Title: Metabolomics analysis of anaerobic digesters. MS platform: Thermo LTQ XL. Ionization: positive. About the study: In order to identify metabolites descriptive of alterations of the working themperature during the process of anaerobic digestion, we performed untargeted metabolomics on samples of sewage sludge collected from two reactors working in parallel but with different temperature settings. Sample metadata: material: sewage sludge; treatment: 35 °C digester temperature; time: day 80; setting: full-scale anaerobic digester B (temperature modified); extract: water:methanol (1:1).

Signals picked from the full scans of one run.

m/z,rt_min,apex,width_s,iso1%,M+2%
205.096,8.46,1.6e4,8,-,-
391.284,8.46,1.3e4,18,-,-
204.994,8.46,8.4e3,26,-,-
195.122,8.46,8.1e3,13,-,-
165.113,8.48,3.0e5,55,3,-
231.170,8.48,7.8e4,15,11,-
527.365,8.48,1.0e4,15,62,-
164.116,8.49,1.8e4,20,-,-
59.061,8.49,9.4e3,16,-,-
507.328,8.49,9.2e3,12,-,-
489.313,8.51,3.9e4,16,56,-
453.285,8.51,3.4e4,14,-,-
463.749,8.51,1.8e4,13,-,-
164.120,8.51,1.1e4,29,-,-
546.399,8.51,8.1e3,39,-,-
164.106,8.52,5.7e4,4,-,-
499.777,8.52,3.1e4,11,-,-
314.280,8.52,2.5e4,6,-,-
266.156,8.52,1.4e4,22,-,-
306.263,8.52,1.4e4,18,-,-
207.159,8.52,1.1e4,32,-,-
146.099,8.52,8.8e3,19,-,-
256.964,8.52,8.5e3,13,-,-
166.115,8.52,8.3e3,30,-,-
333.042,8.54,8.9e4,31,-,-
289.112,8.54,8.9e3,38,-,-
453.787,8.55,1.2e4,16,-,-
286.122,8.55,9.9e3,6,-,-
370.997,8.57,1.7e4,23,-,-
500.279,8.57,1.6e4,15,-,-
510.242,8.57,1.2e4,10,-,-
124.088,8.57,1.0e4,6,-,-
166.106,8.58,1.1e5,61,-,-
166.086,8.58,7.6e4,13,-,-
118.086,8.58,7.5e4,31,-,-
112.895,8.58,1.7e4,18,-,-
467.303,8.58,1.1e4,4,-,-
332.217,8.58,1.1e4,41,-,-
83.060,8.58,1.1e4,41,-,-
105.042,8.58,1.0e4,44,-,-
81.987,8.60,2.1e4,13,-,-
288.117,8.60,1.2e4,8,-,-
737.566,8.60,9.3e3,5,-,-
335.037,8.60,8.5e3,22,-,-
141.005,8.60,8.0e3,13,-,-
496.227,8.60,7.8e3,13,-,-
60.044,8.61,2.9e5,6,-,-
511.326,8.61,4.7e4,18,52,-
522.293,8.61,1.9e4,11,-,-
326.066,8.61,1.5e4,7,-,-
109.076,8.61,1.4e4,13,-,-
355.024,8.61,8.4e3,5,-,-
268.103,8.63,1.9e4,33,-,-
146.094,8.63,1.3e4,7,-,-
499.782,8.63,1.2e4,8,-,-
293.127,8.63,1.2e4,35,-,-
466.293,8.63,8.5e3,13,-,-
153.089,8.64,6.5e4,21,-,-
164.120,8.64,1.0e4,8,-,-
267.172,8.64,7.8e3,8,-,-
528.374,8.66,1.2e4,14,-,-
532.757,8.66,8.9e3,5,-,-
475.297,8.67,2.3e4,18,53,-
104.992,8.67,1.6e4,9,-,-
302.207,8.67,1.3e4,40,-,-
155.154,8.67,8.6e3,9,-,-
521.790,8.69,2.0e4,17,-,-
497.310,8.70,2.5e4,23,-,-
533.841,8.70,2.4e4,14,-,-
507.775,8.70,1.8e4,9,-,-
485.762,8.70,1.5e4,20,43,-
532.255,8.70,1.1e4,11,-,-
130.097,8.70,1.1e4,9,-,-
73.076,8.70,1.1e4,13,-,-
117.113,8.72,1.6e5,12,-,-
155.086,8.72,2.2e4,13,-,-
316.222,8.72,1.9e4,14,-,-
143.048,8.72,1.3e4,12,-,-
60.349,8.72,8.6e3,26,-,-
200.022,8.73,3.8e5,4,-,-
126.021,8.73,3.4e4,30,-,-
286.119,8.73,2.7e4,19,-,-
543.804,8.73,2.0e4,19,40,-
331.234,8.73,1.1e4,18,-,-
207.158,8.73,1.0e4,29,-,-
129.102,8.73,7.8e3,36,-,-
533.339,8.75,3.6e4,14,-,-
306.263,8.75,1.0e4,14,-,-
488.306,8.75,9.6e3,4,-,-
140.001,8.76,1.3e5,40,-,-
81.987,8.76,2.0e4,19,-,-
243.287,8.76,8.2e3,13,-,-
497.812,8.81,1.4e4,18,-,-
81.044,8.81,8.9e3,5,-,-
165.109,8.82,9.6e4,8,-,-
288.116,8.82,1.1e4,31,-,-
153.032,8.84,1.4e4,27,-,-
98.975,8.84,8.6e3,14,-,-
60.055,8.85,1.7e4,9,-,-
114.091,8.85,1.5e4,20,-,-
64.015,8.87,3.6e5,9,-,-
268.097,8.87,2.5e4,22,-,-
565.817,8.87,2.0e4,24,94,-
318.201,8.87,1.2e4,14,-,-
273.030,8.87,8.8e3,12,-,-
438.378,8.87,8.1e3,12,-,-
235.074,8.88,4.1e4,72,-,-
217.154,8.88,2.9e4,10,-,-
164.106,8.88,2.6e4,10,-,-
519.323,8.88,2.1e4,11,82,-
286.099,8.88,1.0e4,26,-,-
143.048,8.88,9.2e3,19,-,-
529.788,8.90,1.4e4,21,99,-
411.321,8.90,1.4e4,8,-,-
288.117,8.90,1.2e4,5,-,-
204.995,8.90,1.1e4,47,-,-
289.113,8.90,9.2e3,17,-,-
555.352,8.91,3.0e4,20,48,-
576.281,8.91,2.0e4,10,-,-
554.268,8.91,1.2e4,16,-,-
499.373,8.91,1.1e4,11,-,-
309.098,8.91,9.5e3,10,-,-
552.303,8.91,9.0e3,6,-,-
310.091,8.91,8.1e3,4,-,-
533.341,8.91,7.7e3,5,-,-
587.830,8.93,1.8e4,18,-,-
541.336,8.94,2.0e4,18,-,-
540.253,8.94,1.3e4,6,-,-
507.327,8.94,7.6e3,30,-,-
132.101,8.96,1.7e5,24,5,-
577.867,8.96,1.7e4,11,51,-
326.066,8.96,1.3e4,20,-,-
199.180,8.96,7.8e3,27,-,-
165.109,8.99,6.8e4,10,-,-
81.987,8.99,1.8e4,6,-,-
588.331,8.99,1.7e4,11,-,-
269.101,8.99,1.2e4,10,-,-
112.896,9.00,1.4e4,5,-,-
610.344,9.00,1.2e4,20,-,-
577.365,9.02,2.1e4,21,41,-
373.244,9.02,1.1e4,27,-,-
458.348,9.05,1.3e4,4,-,-
532.331,9.05,8.4e3,10,-,-
551.801,9.06,1.6e4,7,50,-
164.118,9.06,1.1e4,12,-,-
286.103,9.08,9.0e3,14,-,-
64.015,9.09,3.8e5,4,-,-
60.044,9.09,3.2e5,12,-,-
620.308,9.09,1.4e4,23,-,-
306.263,9.09,8.7e3,39,-,-
158.984,9.09,8.3e3,7,-,-
199.038,9.11,3.1e4,67,-,-
104.992,9.11,2.6e4,19,-,-
563.350,9.11,1.7e4,14,-,-
599.378,9.12,2.1e4,30,75,-
598.295,9.12,1.2e4,13,-,-
574.317,9.12,1.1e4,7,-,-
158.985,9.12,9.1e3,16,-,-
165.109,9.14,5.3e4,5,-,-
233.149,9.14,3.0e4,14,-,-
288.191,9.14,8.2e3,9,-,-
140.001,9.15,1.7e5,37,-,-
631.857,9.15,2.0e4,4,-,-
86.096,9.15,1.5e4,12,-,-
116.081,9.15,1.1e4,5,-,-
584.279,9.15,7.7e3,14,-,-
60.044,9.17,3.3e5,10,-,-
181.028,9.17,1.7e5,108,-,-
286.120,9.17,2.5e4,18,-,-
268.102,9.17,2.3e4,24,-,-
268.097,9.17,2.3e4,5,26,-
286.105,9.17,2.3e4,10,-,-
96.921,9.17,1.6e4,26,-,-
573.814,9.17,1.3e4,27,-,-
204.015,9.17,9.3e3,24,-,-
151.096,9.17,8.1e3,33,-,-
609.843,9.18,2.3e4,25,-,-
162.148,9.18,1.1e4,18,-,-
60.349,9.18,9.8e3,41,-,-
563.851,9.18,7.9e3,9,-,-
243.287,9.18,7.8e3,8,-,-
218.943,9.20,1.3e4,9,-,-
391.284,9.20,8.8e3,28,-,-
273.030,9.20,7.7e3,18,-,-
81.987,9.21,3.6e4,15,-,-
158.012,9.21,2.6e4,58,-,-
195.043,9.21,8.3e3,16,-,-
287.116,9.23,1.6e5,77,-,-
104.992,9.23,2.7e4,14,-,-
632.358,9.23,1.1e4,13,-,-
456.350,9.23,9.0e3,19,-,-
585.362,9.24,1.7e4,6,43,-
595.826,9.24,1.4e4,9,-,-
262.981,9.24,8.6e3,22,-,-
406.202,9.24,7.9e3,33,-,-
325.072,9.26,2.2e4,25,-,-
60.057,9.26,1.2e4,7,-,-
247.166,9.26,1.1e4,22,-,-
606.292,9.26,9.4e3,13,-,-
74.096,9.27,9.5e4,96,-,-
117.113,9.27,8.4e4,12,-,-
621.392,9.27,2.3e4,12,-,-
455.347,9.27,2.1e4,42,-,-
642.322,9.27,1.2e4,19,-,-
179.035,9.27,1.2e4,21,-,-
182.081,9.29,1.9e4,13,-,-
275.109,9.29,1.3e4,15,-,-
59.073,9.30,1.6e4,44,-,-
83.060,9.30,9.9e3,12,-,-
193.142,9.30,7.8e3,8,-,-
335.109,9.32,2.0e4,7,-,-
297.990,9.32,1.9e4,52,-,-
294.929,9.32,1.8e4,36,-,-
206.046,9.32,1.1e4,25,-,-
165.109,9.33,6.0e4,11,-,-
180.978,9.33,5.0e4,64,-,-
621.894,9.33,1.8e4,23,-,-
319.136,9.33,1.7e4,15,-,-
207.159,9.33,1.2e4,30,-,-
309.098,9.35,1.6e4,4,-,-
338.967,9.35,1.3e4,35,-,-
88.075,9.38,8.8e4,26,-,-
203.139,9.38,3.5e4,10,-,-
64.015,9.39,4.0e5,4,-,-
618.342,9.39,1.0e4,17,-,-
279.159,9.41,1.1e4,6,-,-
653.872,9.42,2.1e4,6,58,-
643.405,9.42,1.7e4,10,-,-
324.061,9.42,1.0e4,6,-,-
398.001,9.42,9.8e3,48,-,-
222.151,9.42,7.9e3,7,-,-
607.878,9.42,7.6e3,6,-,-
179.048,9.44,4.7e4,18,-,-
363.162,9.44,1.5e4,8,-,-
617.840,9.44,1.1e4,13,-,-
628.306,9.44,9.9e3,9,-,-
176.139,9.45,7.7e4,26,-,-
170.128,9.45,6.9e4,33,-,-
325.072,9.45,4.5e4,26,-,-
112.895,9.45,2.8e4,10,-,-
379.136,9.45,2.4e4,17,-,-
260.044,9.45,1.6e4,21,-,-
150.058,9.45,1.5e4,22,-,-
158.984,9.45,9.3e3,25,-,-
164.105,9.47,3.1e4,11,-,-
217.004,9.47,1.1e4,16,-,-
607.376,9.47,1.0e4,20,-,-
200.019,9.47,1.0e4,10,-,-
286.106,9.48,2.7e4,42,-,-
256.964,9.48,1.6e4,38,-,-
643.907,9.48,1.0e4,23,-,-
184.045,9.48,1.0e4,13,-,-
136.940,9.50,2.3e5,27,-,-
158.996,9.50,6.6e4,28,-,-
286.122,9.50,2.8e4,17,-,-
639.855,9.50,9.3e3,11,-,-
237.090,9.50,9.3e3,23,-,-
140.001,9.51,1.6e5,12,4,-
120.966,9.51,1.2e5,53,-,-
218.033,9.51,3.9e4,54,-,-
330.042,9.51,2.4e4,13,-,-
286.128,9.51,1.4e4,10,-,-
286.125,9.51,1.3e4,11,-,-
198.950,9.51,1.1e4,15,-,-
334.073,9.51,9.0e3,9,-,-
664.336,9.51,8.9e3,20,-,-
144.982,9.51,8.4e3,14,-,-
399.999,9.51,8.0e3,5,-,-
665.419,9.53,2.3e4,14,-,-
324.992,9.53,9.4e3,5,-,-
348.053,9.54,1.5e4,24,-,-
270.093,9.54,7.7e3,17,-,-
64.015,9.56,3.9e5,6,-,-
196.952,9.56,9.6e4,59,-,-
201.026,9.56,3.5e4,56,-,-
268.098,9.56,2.5e4,4,-,-
304.063,9.56,2.4e4,6,-,-
317.218,9.56,2.0e4,16,-,-
223.074,9.56,1.4e4,19,-,-
651.404,9.56,8.7e3,20,-,-
567.328,9.56,7.8e3,6,-,-
74.096,9.57,1.3e5,16,4,-
287.036,9.57,5.1e4,15,-,-
81.987,9.57,4.1e4,23,-,-
204.141,9.57,1.8e4,54,-,-
80.993,9.57,1.4e4,5,-,-
182.031,9.57,1.3e4,10,-,-
629.390,9.57,1.1e4,22,-,-
675.883,9.57,1.0e4,19,-,-
189.123,9.57,9.1e3,6,-,-
199.180,9.57,8.4e3,38,-,-
192.141,9.59,7.3e4,58,-,-
326.065,9.59,3.3e4,14,-,-
260.044,9.59,2.3e4,10,-,-
278.955,9.59,2.0e4,52,-,-
523.302,9.59,1.9e4,33,-,-
467.188,9.59,1.4e4,9,-,-
686.348,9.59,1.0e4,8,-,-
407.189,9.59,1.0e4,13,-,-
372.347,9.59,8.4e3,6,-,-
165.109,9.60,1.1e5,16,-,-
665.921,9.60,1.1e4,15,-,-
364.284,9.60,1.1e4,8,-,-
423.162,9.62,2.0e4,4,-,-
136.940,9.63,2.4e5,3,-,-
384.082,9.63,2.5e4,38,-,-
219.134,9.63,2.4e4,18,-,-
431.305,9.63,1.4e4,9,-,-
382.028,9.63,1.3e4,27,-,-
241.049,9.63,1.2e4,43,-,-
256.939,9.63,9.5e3,11,-,-
123.091,9.65,2.0e5,14,-,-
219.017,9.65,8.1e4,53,-,-
158.996,9.65,6.2e4,26,-,-
104.992,9.65,4.5e4,26,-,-
286.107,9.65,3.9e4,16,-,-
326.068,9.65,3.8e4,19,-,-
354.941,9.65,1.8e4,10,-,-
145.108,9.65,1.4e4,10,-,-
701.494,9.65,1.2e4,9,-,-
146.094,9.65,1.2e4,10,-,-
661.868,9.65,9.6e3,13,-,-
324.060,9.65,8.5e3,15,-,-
284.085,9.65,7.5e3,8,-,-
165.109,9.66,1.3e5,4,-,-
315.031,9.66,1.6e4,19,-,-
204.015,9.66,1.2e4,33,-,-
324.992,9.66,1.2e4,8,-,-
150.094,9.66,9.2e3,17,-,-
214.084,9.66,8.4e3,10,-,-
60.044,9.68,3.4e5,11,-,-
430.302,9.68,4.8e4,13,-,-
479.276,9.68,2.3e4,49,31,-
212.086,9.68,2.0e4,30,-,-
240.999,9.68,1.8e4,41,-,-
254.156,9.68,9.0e3,11,-,-
64.015,9.69,4.1e5,6,2,-
112.895,9.69,2.6e4,13,-,-
394.231,9.69,1.3e4,10,-,-
262.981,9.69,1.0e4,23,-,-
124.087,9.69,9.5e3,22,-,-
673.416,9.69,9.2e3,6,-,-
410.205,9.71,1.6e4,14,-,-
697.896,9.71,1.5e4,28,60,-
98.975,9.71,1.1e4,39,-,-
81.044,9.71,8.6e3,30,-,-
269.101,9.71,8.0e3,7,-,-
104.992,9.72,3.6e4,32,-,-
81.987,9.74,3.9e4,7,-,-
203.139,9.74,3.9e4,13,-,-
178.125,9.74,3.4e4,45,-,-
309.098,9.74,2.0e4,22,-,-
316.985,9.74,1.9e4,34,-,-
165.115,9.74,9.3e3,8,-,-
719.911,9.74,9.3e3,17,126,-
274.176,9.74,7.7e3,6,-,-
136.940,9.75,2.3e5,22,-,-
256.973,9.75,2.4e4,45,-,-
222.005,9.75,2.1e4,55,-,-
279.159,9.75,1.6e4,68,-,-
104.107,9.75,1.2e4,23,-,-
346.051,9.75,7.5e3,13,-,-
324.061,9.77,1.2e4,8,-,-
346.163,9.77,9.4e3,26,-,-
286.044,9.77,7.8e3,15,-,-
222.151,9.78,1.0e4,26,-,-
709.444,9.78,9.3e3,5,-,-
83.060,9.78,9.0e3,13,-,-
118.086,9.79,2.3e5,6,-,-
391.284,9.79,9.9e3,33,-,-
687.432,9.81,1.4e4,20,-,-
241.000,9.81,1.2e4,5,-,-
98.975,9.81,9.3e3,16,-,-
60.044,9.82,3.7e5,12,2,-
138.938,9.82,2.9e4,38,-,-
343.003,9.82,2.3e4,17,-,-
260.160,9.82,1.5e4,13,-,-
286.097,9.82,1.2e4,21,-,-
511.214,9.82,1.1e4,16,-,-
333.061,9.84,2.1e4,13,-,-
334.053,9.84,1.9e4,18,-,-
286.099,9.84,1.4e4,7,-,-
310.091,9.84,1.4e4,36,-,-
419.276,9.84,1.2e4,20,-,-
207.159,9.84,1.1e4,24,-,-
673.414,9.84,7.9e3,6,-,-
88.075,9.85,1.1e5,49,-,-
354.039,9.85,1.6e4,14,-,-
118.086,9.87,3.2e5,4,-,-
74.096,9.87,1.3e5,23,-,-
305.047,9.87,1.0e5,18,-,-
419.276,9.88,1.2e4,28,-,-
324.062,9.88,1.1e4,10,-,-
322.073,9.90,6.4e4,17,9,-
349.084,9.90,3.6e4,15,-,-
370.014,9.90,3.1e4,13,-,-
158.012,9.90,2.4e4,19,-,-
105.042,9.90,1.6e4,30,-,-
709.445,9.90,1.3e4,5,-,-
449.219,9.90,8.9e3,7,-,-
